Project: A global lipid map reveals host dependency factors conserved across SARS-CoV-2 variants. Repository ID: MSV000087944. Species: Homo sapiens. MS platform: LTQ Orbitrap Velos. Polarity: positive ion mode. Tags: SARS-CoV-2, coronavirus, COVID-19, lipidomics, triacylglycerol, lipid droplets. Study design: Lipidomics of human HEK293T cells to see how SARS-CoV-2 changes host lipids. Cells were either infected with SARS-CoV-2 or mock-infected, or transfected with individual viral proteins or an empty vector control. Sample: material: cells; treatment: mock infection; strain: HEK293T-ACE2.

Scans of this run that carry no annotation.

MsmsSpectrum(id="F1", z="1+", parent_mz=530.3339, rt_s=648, msms=[(131.0329, 1.000), (132.0238, 0.641), (302.1672, 0.563), (226.1094, 0.463), (407.2686, 0.436), (303.1844, 0.373), (198.0673, 0.350), (225.1083, 0.340), (406.2705, 0.322), (197.0587, 0.289), (301.1586, 0.189), (227.1160, 0.180), (199.0901, 0.129), (208.0886, 0.116), (209.0728, 0.093), (252.1727, 0.087), (133.0104, 0.086), (251.1111, 0.078)])

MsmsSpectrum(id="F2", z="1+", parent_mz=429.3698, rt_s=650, msms=[(393.2769, 1.000), (411.2908, 0.404), (165.0605, 0.334), (409.2136, 0.303), (131.0670, 0.156), (263.2563, 0.142), (394.3138, 0.120), (387.2908, 0.113), (371.1223, 0.108), (283.1434, 0.096), (285.2234, 0.095), (341.0140, 0.094), (388.2697, 0.094), (420.8042, 0.087), (305.1260, 0.079), (295.3331, 0.077), (264.2079, 0.077), (379.3215, 0.076)])

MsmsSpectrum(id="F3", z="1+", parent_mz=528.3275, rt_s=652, msms=[(131.0248, 1.000), (301.1674, 0.882), (225.1140, 0.603), (197.0783, 0.504), (405.2670, 0.489), (251.1479, 0.148), (207.1554, 0.131), (209.1478, 0.124), (303.1741, 0.121), (121.0313, 0.105), (329.2482, 0.077), (287.1108, 0.048), (223.1524, 0.030), (355.3643, 0.030), (129.0759, 0.029), (327.1735, 0.024)])

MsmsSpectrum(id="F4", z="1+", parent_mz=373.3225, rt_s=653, msms=[(311.2869, 1.000), (285.2322, 0.482), (267.2593, 0.462), (284.2693, 0.238), (266.2305, 0.220), (310.3009, 0.213), (309.2540, 0.172), (265.2074, 0.138), (283.2186, 0.099), (249.2074, 0.099), (247.1900, 0.044), (248.2243, 0.036), (355.3995, 0.022)])

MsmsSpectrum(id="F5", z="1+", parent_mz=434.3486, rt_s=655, msms=[(417.1747, 1.000), (283.2154, 0.846), (416.0797, 0.115), (414.9091, 0.029), (399.3548, 0.026)])

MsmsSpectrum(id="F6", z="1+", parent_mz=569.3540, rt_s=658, msms=[(552.4750, 1.000), (551.2954, 0.232), (560.3812, 0.125), (510.4651, 0.102), (509.3148, 0.083), (511.3533, 0.073), (533.3996, 0.071), (464.1146, 0.070), (357.4308, 0.062), (455.5022, 0.061), (497.3134, 0.055), (432.8579, 0.046), (441.8923, 0.046), (401.2084, 0.044), (377.7200, 0.040), (470.2472, 0.036), (457.0369, 0.036), (525.0608, 0.033)])

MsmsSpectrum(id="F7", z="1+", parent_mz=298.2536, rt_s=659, msms=[(298.2538, 1.000), (297.2419, 0.149), (298.1607, 0.053), (298.3141, 0.021), (297.2784, 0.013), (298.0824, 0.012), (297.1490, 0.008)])

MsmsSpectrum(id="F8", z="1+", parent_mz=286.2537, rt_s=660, msms=[(268.3328, 1.000), (269.1886, 0.796), (227.1238, 0.550), (131.1421, 0.514), (254.1717, 0.435), (174.1211, 0.369), (182.0420, 0.303), (212.2512, 0.259), (154.1799, 0.258), (215.2729, 0.248), (244.0294, 0.234), (198.1893, 0.194), (139.9598, 0.175), (224.2422, 0.168), (269.7925, 0.151), (139.1726, 0.123), (228.1335, 0.096), (230.1777, 0.087)])

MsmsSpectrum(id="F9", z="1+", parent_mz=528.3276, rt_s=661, msms=[(209.0781, 1.000), (405.2027, 0.620), (130.9869, 0.553), (225.0771, 0.462), (301.0956, 0.417), (251.0671, 0.237), (197.0359, 0.205), (329.1498, 0.200), (207.0605, 0.097), (433.1921, 0.059), (223.0591, 0.046), (147.0233, 0.038), (355.1600, 0.035), (120.9745, 0.033), (327.1253, 0.030), (303.2292, 0.027), (287.1507, 0.022), (235.2004, 0.020)])

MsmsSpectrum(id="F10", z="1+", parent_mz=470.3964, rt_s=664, msms=[(438.4615, 1.000), (453.2534, 0.653), (167.8688, 0.450), (452.3159, 0.333), (410.3717, 0.296), (303.1985, 0.214), (302.3130, 0.157), (350.2363, 0.148), (257.3070, 0.134), (413.3703, 0.128), (338.3014, 0.122), (429.2528, 0.105), (461.9581, 0.103), (411.2932, 0.103), (461.3219, 0.093), (442.3430, 0.086), (155.0748, 0.081), (409.4593, 0.081)])

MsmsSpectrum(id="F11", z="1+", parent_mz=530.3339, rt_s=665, msms=[(130.9962, 1.000), (407.2355, 0.604), (132.0073, 0.604), (226.0826, 0.455), (302.1383, 0.433), (252.1044, 0.414), (406.2456, 0.358), (225.1071, 0.303), (303.1601, 0.292), (198.0533, 0.289), (251.1370, 0.260), (210.1058, 0.223), (197.0678, 0.222), (209.1189, 0.191), (227.0987, 0.188), (253.0615, 0.176), (301.1577, 0.160), (133.0286, 0.108)])

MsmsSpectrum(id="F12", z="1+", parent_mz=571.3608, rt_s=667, msms=[(468.2510, 1.000), (364.1577, 0.937), (562.9825, 0.805), (436.9116, 0.250), (553.5854, 0.230), (554.4109, 0.204), (559.7505, 0.140), (513.3064, 0.108), (355.6899, 0.090), (512.3562, 0.083), (405.1931, 0.083), (287.1773, 0.079), (372.0851, 0.075), (535.3110, 0.068), (428.9337, 0.068), (361.8847, 0.067), (128.9610, 0.049), (371.1373, 0.047)])

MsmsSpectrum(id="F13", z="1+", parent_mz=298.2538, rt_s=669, msms=[(298.2540, 1.000), (297.2411, 0.113), (298.1608, 0.046), (297.2781, 0.023), (298.3059, 0.013), (298.2810, 0.013), (298.0814, 0.012), (298.3142, 0.012), (297.1507, 0.009)])

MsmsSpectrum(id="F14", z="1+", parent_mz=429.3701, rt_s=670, msms=[(311.2760, 1.000), (369.4103, 0.206), (411.3022, 0.171), (312.3368, 0.121), (263.1699, 0.108), (393.2722, 0.093), (309.2460, 0.053), (295.1903, 0.048), (261.8991, 0.040), (368.7552, 0.040), (412.3301, 0.039), (340.6712, 0.034), (299.0448, 0.030), (387.3477, 0.029), (394.2846, 0.026), (313.2042, 0.026), (319.0115, 0.026), (371.1734, 0.025)])

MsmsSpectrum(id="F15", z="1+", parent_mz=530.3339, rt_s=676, msms=[(130.9606, 1.000), (131.9851, 0.597), (407.2111, 0.549), (302.0843, 0.535), (252.0646, 0.438), (303.0959, 0.411), (226.0768, 0.402), (198.0148, 0.348), (225.0624, 0.338), (406.1555, 0.309), (197.0148, 0.285), (251.0796, 0.258), (253.0711, 0.243), (301.0921, 0.213), (227.0669, 0.183), (199.0064, 0.117), (133.0576, 0.111), (208.0642, 0.110)])

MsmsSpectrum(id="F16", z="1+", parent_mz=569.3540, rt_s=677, msms=[(296.2135, 1.000), (295.2101, 0.665), (340.2400, 0.116), (402.2785, 0.110), (399.2945, 0.041), (259.0100, 0.030), (508.5216, 0.029), (294.7271, 0.028), (339.2378, 0.027), (242.0955, 0.027), (317.3660, 0.026), (146.8647, 0.026), (488.5158, 0.026), (92.1067, 0.025), (334.1721, 0.025), (189.0148, 0.024), (191.0479, 0.024), (485.1977, 0.024)])

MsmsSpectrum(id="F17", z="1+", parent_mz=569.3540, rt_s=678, msms=[(402.2739, 1.000), (401.2511, 0.441), (296.1696, 0.186), (295.2695, 0.113), (340.2146, 0.047), (455.2992, 0.039), (339.2320, 0.033), (551.4231, 0.023)])

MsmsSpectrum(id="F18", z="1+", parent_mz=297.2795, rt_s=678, msms=[(297.2801, 1.000), (296.2386, 0.345), (297.2421, 0.075), (297.3089, 0.019), (297.3220, 0.016), (296.1442, 0.014), (297.3398, 0.013), (297.1513, 0.011), (296.2883, 0.009)])

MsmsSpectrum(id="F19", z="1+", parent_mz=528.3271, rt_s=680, msms=[(131.0443, 1.000), (301.1912, 0.775), (405.2511, 0.591), (251.1201, 0.568), (225.1287, 0.481), (197.0657, 0.474), (207.1221, 0.173), (329.1889, 0.123), (121.1250, 0.105), (223.1274, 0.104), (209.0882, 0.104), (355.2426, 0.082), (303.2120, 0.080), (327.2434, 0.055), (287.1898, 0.050), (433.4064, 0.041), (129.0884, 0.027), (235.1534, 0.022)])

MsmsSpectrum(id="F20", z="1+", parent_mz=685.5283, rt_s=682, msms=[(255.2207, 1.000), (667.2564, 0.753), (228.2494, 0.703), (668.1459, 0.635), (627.2885, 0.539), (649.4984, 0.482), (676.4837, 0.476), (647.4869, 0.404), (658.4882, 0.391), (648.7066, 0.388), (624.8149, 0.357), (583.0742, 0.322), (532.7669, 0.312), (665.3033, 0.284), (591.1196, 0.271), (630.8569, 0.256), (431.9207, 0.250), (679.0031, 0.242)])

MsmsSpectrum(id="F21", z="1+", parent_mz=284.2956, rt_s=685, msms=[(284.2953, 1.000), (283.2639, 0.134), (284.2408, 0.121), (284.2695, 0.073), (284.1450, 0.015), (284.3241, 0.015), (284.3513, 0.012), (283.2256, 0.012), (284.3347, 0.011)])

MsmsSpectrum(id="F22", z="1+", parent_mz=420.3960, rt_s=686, msms=[(403.3844, 1.000), (131.0545, 0.524), (402.2602, 0.347), (346.2822, 0.205), (254.2016, 0.184), (181.1164, 0.159), (392.3226, 0.150), (272.2884, 0.135), (182.1642, 0.112), (180.1243, 0.111), (362.1073, 0.105), (360.3631, 0.101), (388.2913, 0.101), (372.3987, 0.100), (171.2153, 0.099), (266.3340, 0.091), (289.1283, 0.064), (359.7092, 0.062)])

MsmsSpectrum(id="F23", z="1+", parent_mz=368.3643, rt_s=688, msms=[(350.2804, 1.000), (269.2221, 0.393), (351.1869, 0.254), (326.1912, 0.160), (158.0938, 0.093), (268.1179, 0.085), (230.1350, 0.084), (193.2268, 0.073), (310.1421, 0.068), (286.2782, 0.067), (318.2830, 0.064), (240.2231, 0.062), (279.3040, 0.055), (255.9433, 0.051), (165.9933, 0.049), (176.1407, 0.048), (297.9297, 0.047), (200.0625, 0.045)])

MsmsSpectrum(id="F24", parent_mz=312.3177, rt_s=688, msms=[(311.3153, 1.000), (312.3184, 0.973), (312.2705, 0.325), (311.2645, 0.113), (312.1770, 0.034), (311.3794, 0.009), (312.3708, 0.008), (312.0851, 0.007), (312.3624, 0.007), (311.3689, 0.006), (312.3882, 0.005)])

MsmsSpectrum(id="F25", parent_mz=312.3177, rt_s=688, msms=[(248.1722, 1.000), (241.2644, 0.509), (142.0409, 0.443), (266.2732, 0.437), (227.2585, 0.434), (114.0877, 0.433), (156.0862, 0.426), (157.1179, 0.410), (185.1685, 0.404), (170.1497, 0.399), (199.2206, 0.393), (184.2369, 0.365), (72.0922, 0.327), (171.1120, 0.307), (212.1595, 0.284), (213.1559, 0.274), (143.1221, 0.240), (128.0930, 0.212)])

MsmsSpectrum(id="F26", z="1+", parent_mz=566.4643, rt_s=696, msms=[(549.6187, 1.000), (311.3029, 0.273), (548.9701, 0.212)])

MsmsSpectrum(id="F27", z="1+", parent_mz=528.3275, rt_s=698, msms=[(235.0763, 1.000), (131.0065, 0.251), (117.0040, 0.129), (311.1195, 0.044), (511.3658, 0.038), (225.0695, 0.026), (129.0051, 0.024)])

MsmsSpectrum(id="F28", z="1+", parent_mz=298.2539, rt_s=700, msms=[(298.2550, 1.000), (297.2803, 0.696), (298.2829, 0.200), (297.2423, 0.056), (298.1614, 0.033), (298.3145, 0.020), (297.3301, 0.016), (297.3070, 0.012), (298.0825, 0.011), (297.1495, 0.006)])

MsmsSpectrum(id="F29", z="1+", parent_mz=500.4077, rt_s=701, msms=[(482.4551, 1.000), (407.3291, 0.607), (483.3394, 0.549), (333.1898, 0.527), (465.4193, 0.295), (334.3624, 0.272), (441.5086, 0.200), (263.1638, 0.188), (393.4101, 0.181), (457.4011, 0.156), (327.1921, 0.151), (332.2786, 0.141), (198.2428, 0.119), (409.1216, 0.118), (481.4260, 0.113), (335.3935, 0.099), (315.2258, 0.098), (349.4001, 0.084)])

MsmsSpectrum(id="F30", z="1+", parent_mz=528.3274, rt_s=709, msms=[(235.1518, 1.000), (131.0528, 0.221), (117.0595, 0.138), (311.1882, 0.068), (313.1998, 0.049), (129.0656, 0.027), (355.2293, 0.022)])

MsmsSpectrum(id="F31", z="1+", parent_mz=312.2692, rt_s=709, msms=[(312.2697, 1.000), (295.2917, 0.007)])

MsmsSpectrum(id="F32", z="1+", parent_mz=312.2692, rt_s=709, msms=[(295.2207, 1.000), (277.2964, 0.402), (294.2646, 0.356), (213.2174, 0.107), (240.0956, 0.083), (195.2253, 0.073), (241.1638, 0.066), (170.0625, 0.059), (157.2008, 0.059), (156.1130, 0.058), (254.2449, 0.058), (270.1697, 0.057), (266.2576, 0.056), (255.2864, 0.053), (199.1950, 0.043), (114.0667, 0.043), (165.1124, 0.042), (228.1121, 0.039)])

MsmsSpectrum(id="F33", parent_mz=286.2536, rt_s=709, msms=[(286.2541, 1.000), (285.2994, 0.115), (286.1601, 0.091), (285.2420, 0.045), (286.3015, 0.040), (286.0670, 0.027), (286.1277, 0.018)])

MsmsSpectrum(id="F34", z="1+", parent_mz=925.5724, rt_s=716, msms=[(541.2104, 1.000), (907.5718, 0.422), (255.2560, 0.415), (227.1461, 0.250), (385.3245, 0.231), (199.1248, 0.179), (523.1778, 0.143), (386.2543, 0.115), (906.7668, 0.103), (540.0721, 0.074), (228.1446, 0.074), (853.0007, 0.040), (670.0090, 0.034), (539.0394, 0.028), (388.3594, 0.028), (647.5011, 0.027), (882.5150, 0.026), (871.6878, 0.026)])

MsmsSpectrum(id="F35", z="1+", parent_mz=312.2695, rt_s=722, msms=[(312.2696, 1.000), (311.2578, 0.108), (312.3254, 0.062), (312.1786, 0.052), (311.3194, 0.025), (312.3631, 0.023), (312.0854, 0.014), (312.2159, 0.007)])

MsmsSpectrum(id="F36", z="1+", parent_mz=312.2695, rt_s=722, msms=[(295.2535, 1.000), (294.3231, 0.920), (238.1591, 0.351), (277.2745, 0.245), (256.2892, 0.235), (284.3243, 0.224), (254.2062, 0.172), (163.2106, 0.165), (144.1164, 0.155), (266.2507, 0.133), (170.2111, 0.125), (172.1929, 0.114), (252.1741, 0.111), (242.2574, 0.107), (248.2964, 0.104), (153.1141, 0.094), (267.2373, 0.090), (228.2788, 0.088)])

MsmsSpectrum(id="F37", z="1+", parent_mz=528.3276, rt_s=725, msms=[(235.0415, 1.000), (130.9728, 0.372), (116.9707, 0.123), (207.0226, 0.047), (311.1106, 0.045), (225.0340, 0.042), (313.1967, 0.038), (209.1179, 0.036), (510.2909, 0.031), (251.1469, 0.027), (128.9566, 0.026), (197.0363, 0.023), (115.0583, 0.022), (119.0776, 0.022)])

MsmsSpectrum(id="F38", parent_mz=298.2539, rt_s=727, msms=[(298.2541, 1.000), (298.3112, 0.627), (297.2423, 0.057), (298.1596, 0.046), (298.2275, 0.016), (297.2810, 0.014), (298.1950, 0.011), (298.0806, 0.011), (297.1510, 0.009), (298.2894, 0.008), (298.2036, 0.008)])

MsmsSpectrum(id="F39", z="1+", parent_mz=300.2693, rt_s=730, msms=[(300.2698, 1.000), (300.1472, 0.392), (299.2576, 0.219), (300.1768, 0.093), (299.3129, 0.044), (300.2377, 0.023), (300.1024, 0.012), (299.1673, 0.009), (300.2205, 0.007), (300.3225, 0.007), (300.2073, 0.006), (300.0803, 0.006), (300.1134, 0.005)])

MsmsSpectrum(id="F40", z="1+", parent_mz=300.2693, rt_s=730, msms=[(283.2661, 1.000), (282.0739, 0.874), (255.2387, 0.172), (188.2345, 0.124), (223.1785, 0.122), (240.1006, 0.104), (265.1077, 0.093), (202.2000, 0.092), (85.1006, 0.091), (244.2956, 0.086), (258.1099, 0.086), (168.1122, 0.086), (289.9362, 0.083), (242.2348, 0.074), (211.1487, 0.071), (171.0736, 0.069), (170.0869, 0.060), (81.1102, 0.051)])

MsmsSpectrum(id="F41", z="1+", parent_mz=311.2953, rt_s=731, msms=[(311.2945, 1.000), (310.2545, 0.351), (311.2572, 0.172), (310.3104, 0.133), (311.3600, 0.011), (311.1689, 0.011), (311.0834, 0.006)])

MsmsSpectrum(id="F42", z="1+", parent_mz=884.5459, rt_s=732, msms=[(227.2013, 1.000), (255.2341, 0.245), (199.1699, 0.224), (141.8154, 0.053), (826.8293, 0.053), (238.0046, 0.052), (348.1074, 0.049), (731.9594, 0.048), (665.6941, 0.048), (321.6900, 0.048), (331.2447, 0.047), (159.8412, 0.047), (112.8679, 0.047), (116.1125, 0.047), (100.9696, 0.043), (102.0439, 0.042), (133.0645, 0.040)])

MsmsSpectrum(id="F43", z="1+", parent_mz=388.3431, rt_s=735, msms=[(100.1127, 1.000), (133.0868, 0.575), (373.1815, 0.523), (352.8569, 0.501), (263.9865, 0.494), (259.1624, 0.461), (116.9542, 0.455), (194.9698, 0.416)])

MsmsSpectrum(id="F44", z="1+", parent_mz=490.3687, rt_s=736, msms=[(323.2151, 1.000), (391.3232, 0.288), (473.2713, 0.215), (322.3141, 0.200), (324.2771, 0.197), (432.3478, 0.175), (384.3258, 0.160), (431.2921, 0.159), (472.4196, 0.155), (454.2451, 0.143), (395.3264, 0.140), (452.2718, 0.134), (252.2894, 0.117), (462.7591, 0.115), (471.8045, 0.106), (394.4781, 0.094), (435.2401, 0.087), (156.0315, 0.076)])

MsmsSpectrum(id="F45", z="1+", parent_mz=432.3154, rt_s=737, msms=[(415.2836, 1.000), (132.0525, 0.875), (158.1441, 0.771), (283.3250, 0.647), (414.4660, 0.567), (266.2717, 0.362), (361.2066, 0.238), (264.2658, 0.184), (312.2736, 0.170), (374.0746, 0.162), (394.3036, 0.161), (270.1081, 0.149), (404.4857, 0.132), (298.2509, 0.127), (326.3243, 0.125), (274.7702, 0.121), (327.3409, 0.114), (329.2557, 0.113)])

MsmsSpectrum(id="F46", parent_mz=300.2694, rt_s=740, msms=[(300.2696, 1.000), (300.1463, 0.365), (299.2575, 0.142), (300.1761, 0.087), (299.3146, 0.031), (300.0946, 0.014), (300.3223, 0.011), (300.3328, 0.009), (299.1678, 0.007)])

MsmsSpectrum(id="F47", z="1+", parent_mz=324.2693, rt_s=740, msms=[(324.2697, 1.000), (323.2575, 0.146), (324.3197, 0.072), (324.1784, 0.044), (324.0968, 0.014)])

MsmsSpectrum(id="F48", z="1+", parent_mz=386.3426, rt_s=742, msms=[(304.2614, 1.000), (368.2769, 0.361), (367.2705, 0.258), (369.2138, 0.233), (316.2577, 0.202), (324.2791, 0.167), (149.1898, 0.162), (342.1851, 0.153), (119.0866, 0.149), (259.2043, 0.144), (280.2527, 0.130), (354.3628, 0.110), (131.1271, 0.107), (218.2618, 0.102), (300.9947, 0.102), (122.0416, 0.101), (303.2890, 0.099), (328.3799, 0.095)])

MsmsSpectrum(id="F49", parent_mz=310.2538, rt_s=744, msms=[(310.2540, 1.000), (275.2747, 0.005)])

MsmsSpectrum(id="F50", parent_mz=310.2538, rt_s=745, msms=[(293.2792, 1.000), (114.0547, 0.119), (265.2401, 0.110), (240.2883, 0.107), (254.2210, 0.089), (198.2234, 0.086), (264.1652, 0.081), (250.3012, 0.069), (237.1210, 0.064), (268.1725, 0.055), (177.9290, 0.051), (251.3041, 0.051), (269.0229, 0.047), (184.2253, 0.045), (233.1479, 0.045), (274.1133, 0.043), (123.0930, 0.040), (282.3514, 0.038)])

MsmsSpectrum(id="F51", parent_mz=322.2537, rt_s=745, msms=[(322.2539, 1.000), (321.2412, 0.101), (322.1615, 0.040), (322.0804, 0.015), (322.2811, 0.014)])

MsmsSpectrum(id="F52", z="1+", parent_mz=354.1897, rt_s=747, msms=[(228.1345, 1.000), (336.2402, 0.979), (337.2554, 0.692), (103.0932, 0.589), (175.1140, 0.461), (312.3289, 0.349), (283.9677, 0.328), (294.0806, 0.217), (233.2381, 0.207), (269.1891, 0.195), (282.0611, 0.165), (160.1513, 0.155), (305.1879, 0.142), (295.0485, 0.140), (124.1151, 0.139), (272.1735, 0.134), (131.1385, 0.130), (177.2201, 0.126)])

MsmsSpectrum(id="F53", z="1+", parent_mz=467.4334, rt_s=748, msms=[(449.4767, 1.000), (347.3052, 0.822), (300.3187, 0.389), (313.2159, 0.150), (301.3299, 0.150), (373.3503, 0.140), (450.7952, 0.139), (349.3181, 0.128), (355.4162, 0.126), (183.1810, 0.119), (407.4113, 0.114), (317.3383, 0.092), (379.3390, 0.090), (385.2435, 0.085), (297.3448, 0.076), (440.2947, 0.075), (425.2833, 0.068), (367.2296, 0.063)])

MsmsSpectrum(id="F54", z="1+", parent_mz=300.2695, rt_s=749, msms=[(300.2697, 1.000), (300.1462, 0.361), (299.3148, 0.158), (299.2576, 0.137), (300.1760, 0.082), (300.3204, 0.021), (300.0954, 0.009), (300.0811, 0.007), (299.1669, 0.006)])

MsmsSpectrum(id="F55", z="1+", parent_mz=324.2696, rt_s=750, msms=[(324.2698, 1.000), (323.2574, 0.133), (324.1776, 0.048), (324.3279, 0.030), (324.2401, 0.015), (324.0991, 0.008), (324.2157, 0.006)])

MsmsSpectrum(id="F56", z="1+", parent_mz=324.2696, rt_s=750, msms=[(306.1217, 1.000), (307.2018, 0.580), (200.1936, 0.462), (265.1031, 0.300), (268.2884, 0.237), (124.0052, 0.207), (250.1007, 0.194), (242.1259, 0.182), (240.2969, 0.175), (132.0832, 0.166), (221.1284, 0.155), (288.1336, 0.154), (282.3401, 0.147), (251.2248, 0.146), (289.3044, 0.133), (178.0566, 0.131), (155.1776, 0.121), (202.1542, 0.119)])

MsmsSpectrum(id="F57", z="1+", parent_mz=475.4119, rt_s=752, msms=[(458.2930, 1.000), (308.3367, 0.289), (457.2959, 0.242), (371.2877, 0.078), (430.3148, 0.076), (417.3751, 0.057), (201.1259, 0.048), (345.3822, 0.047), (433.3017, 0.039), (339.2554, 0.037), (363.0523, 0.036), (354.3390, 0.032), (370.2627, 0.032), (393.2439, 0.030), (465.7967, 0.029), (285.1848, 0.027), (307.2787, 0.027), (368.3330, 0.024)])

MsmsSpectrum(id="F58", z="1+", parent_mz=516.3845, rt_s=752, msms=[(498.2552, 1.000), (499.2879, 0.489), (351.3353, 0.224), (349.1958, 0.221), (330.2786, 0.170), (473.3389, 0.156), (402.4149, 0.109), (417.3359, 0.102), (474.5086, 0.098), (456.0084, 0.097), (157.0950, 0.095), (460.2279, 0.090), (431.1345, 0.088), (381.1895, 0.083), (338.9947, 0.081), (385.1240, 0.077), (481.2339, 0.074), (446.2299, 0.070)])

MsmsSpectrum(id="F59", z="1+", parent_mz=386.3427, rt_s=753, msms=[(368.2702, 1.000), (259.1506, 0.908), (304.2212, 0.847), (95.0527, 0.571), (177.0765, 0.462), (109.0965, 0.451), (123.0771, 0.411), (369.3334, 0.396), (149.1478, 0.392), (105.0695, 0.319), (163.0861, 0.311), (367.3295, 0.305), (121.0639, 0.298), (287.2327, 0.278), (205.1883, 0.267), (117.0467, 0.257), (135.0734, 0.246), (145.1293, 0.242)])

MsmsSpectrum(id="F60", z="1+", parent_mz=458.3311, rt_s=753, msms=[(132.0208, 1.000), (414.3013, 0.264), (441.3687, 0.186), (309.3120, 0.151), (440.2044, 0.142), (158.1451, 0.138), (292.1982, 0.092), (310.2210, 0.083), (422.4535, 0.078), (394.3700, 0.056), (293.2642, 0.052), (229.1607, 0.050), (360.3739, 0.048), (362.3911, 0.043), (397.9893, 0.040), (424.3962, 0.039), (328.3579, 0.036), (373.1337, 0.033)])

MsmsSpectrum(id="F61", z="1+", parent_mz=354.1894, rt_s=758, msms=[(228.0567, 1.000), (336.4117, 0.828), (337.3051, 0.329), (294.1806, 0.270), (175.1125, 0.264), (312.3768, 0.236), (95.1324, 0.235), (123.0865, 0.226), (280.1661, 0.219), (295.1054, 0.187), (309.2343, 0.153), (272.1493, 0.125), (319.2965, 0.117), (311.6974, 0.105), (339.3052, 0.104), (266.2242, 0.090), (257.3208, 0.085), (220.2603, 0.080)])

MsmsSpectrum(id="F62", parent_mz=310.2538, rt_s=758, msms=[(310.2541, 1.000), (310.3092, 0.302), (310.1620, 0.055), (309.2422, 0.025), (310.2255, 0.019), (310.0715, 0.013)])

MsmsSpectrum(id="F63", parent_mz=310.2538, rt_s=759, msms=[(293.2832, 1.000), (292.1971, 0.428), (275.2504, 0.369), (239.3010, 0.192), (129.0921, 0.171), (198.1469, 0.124), (156.0907, 0.099), (252.1487, 0.089), (176.1659, 0.088), (102.1095, 0.082), (250.2769, 0.069), (268.1480, 0.062), (282.3260, 0.062), (165.1827, 0.062), (153.1807, 0.061), (170.1901, 0.055), (212.2049, 0.051), (252.9028, 0.051)])

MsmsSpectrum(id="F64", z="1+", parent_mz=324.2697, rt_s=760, msms=[(324.2697, 1.000), (324.3227, 0.181), (323.2574, 0.129), (323.3510, 0.045), (324.1774, 0.041), (324.3610, 0.008), (324.0914, 0.007)])

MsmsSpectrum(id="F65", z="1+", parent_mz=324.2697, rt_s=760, msms=[(306.1406, 1.000), (307.2769, 0.828), (113.9951, 0.519), (282.2975, 0.469), (268.2690, 0.432), (198.2113, 0.323), (292.1769, 0.262), (289.0798, 0.219), (226.2066, 0.210), (242.2570, 0.192), (156.1139, 0.177), (239.1621, 0.152), (278.2299, 0.149), (252.1384, 0.143), (314.1894, 0.128), (131.1270, 0.121), (266.0052, 0.113), (267.2465, 0.112)])

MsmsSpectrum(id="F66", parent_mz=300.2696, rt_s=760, msms=[(300.2695, 1.000), (300.1463, 0.345), (299.2575, 0.111), (300.1752, 0.074), (300.2939, 0.018), (300.0922, 0.015), (299.1681, 0.009), (300.3300, 0.008), (299.3155, 0.007)])

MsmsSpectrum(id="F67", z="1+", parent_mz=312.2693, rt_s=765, msms=[(312.2700, 1.000), (312.3279, 0.190), (312.3639, 0.074), (311.2583, 0.052), (312.1790, 0.041), (311.2959, 0.017), (312.0895, 0.009), (312.2006, 0.006)])

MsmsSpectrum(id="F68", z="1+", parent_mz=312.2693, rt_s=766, msms=[(295.2406, 1.000), (294.2532, 0.961), (277.1917, 0.669), (284.2236, 0.293), (249.1881, 0.260), (220.0877, 0.252), (124.0270, 0.163), (223.2474, 0.158), (256.1004, 0.147), (230.9664, 0.144), (181.1397, 0.140), (253.9911, 0.125), (171.1117, 0.123), (165.0681, 0.115), (102.1205, 0.111), (271.0960, 0.107), (279.1263, 0.095), (195.1601, 0.090)])

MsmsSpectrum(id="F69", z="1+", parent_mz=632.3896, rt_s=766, msms=[(235.0635, 1.000), (225.0159, 0.534), (183.9936, 0.352), (301.0707, 0.211), (130.9802, 0.181), (454.4099, 0.143), (537.3342, 0.115), (147.0539, 0.109), (339.1277, 0.083), (223.0478, 0.065), (613.7654, 0.057), (509.2833, 0.056), (632.3821, 0.053), (221.0339, 0.053), (197.0761, 0.047), (465.3160, 0.043), (311.1935, 0.040), (614.5992, 0.039)])

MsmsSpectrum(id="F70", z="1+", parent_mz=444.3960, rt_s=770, msms=[(426.4411, 1.000), (384.3379, 0.770), (386.3617, 0.730), (412.4404, 0.550), (427.3397, 0.504), (278.3028, 0.464), (402.2003, 0.344), (383.7122, 0.334), (402.9753, 0.309), (324.3182, 0.292), (416.2400, 0.233), (345.2583, 0.211), (325.2477, 0.203), (385.2165, 0.203), (399.4215, 0.197), (241.1717, 0.186), (286.2102, 0.182), (435.2340, 0.159)])

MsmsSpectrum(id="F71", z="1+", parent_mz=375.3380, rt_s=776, msms=[(313.3026, 1.000), (312.2949, 0.325), (311.3021, 0.225), (375.3393, 0.186), (277.7369, 0.103), (167.9926, 0.102), (372.8727, 0.091), (103.9298, 0.084), (351.4073, 0.083), (202.2094, 0.082), (116.0976, 0.077)])

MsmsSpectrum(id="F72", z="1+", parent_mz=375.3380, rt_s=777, msms=[(313.2756, 1.000), (311.2823, 0.157), (312.2866, 0.156)])

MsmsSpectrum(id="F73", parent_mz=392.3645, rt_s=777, msms=[(149.0234, 1.000), (263.2123, 0.723), (313.2955, 0.581), (311.2922, 0.356), (150.0277, 0.327), (312.2997, 0.317), (354.0426, 0.287)])

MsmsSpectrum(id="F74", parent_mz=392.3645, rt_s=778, msms=[(375.3460, 1.000), (148.9599, 0.604), (374.4270, 0.386), (279.2121, 0.259), (263.2295, 0.236), (280.1824, 0.196), (373.6617, 0.144), (113.1537, 0.143), (168.1031, 0.127), (150.0367, 0.107), (330.1812, 0.101), (166.8573, 0.099), (296.2515, 0.075), (310.2471, 0.063), (351.1358, 0.059), (261.8996, 0.052), (356.6838, 0.049), (289.2404, 0.048)])
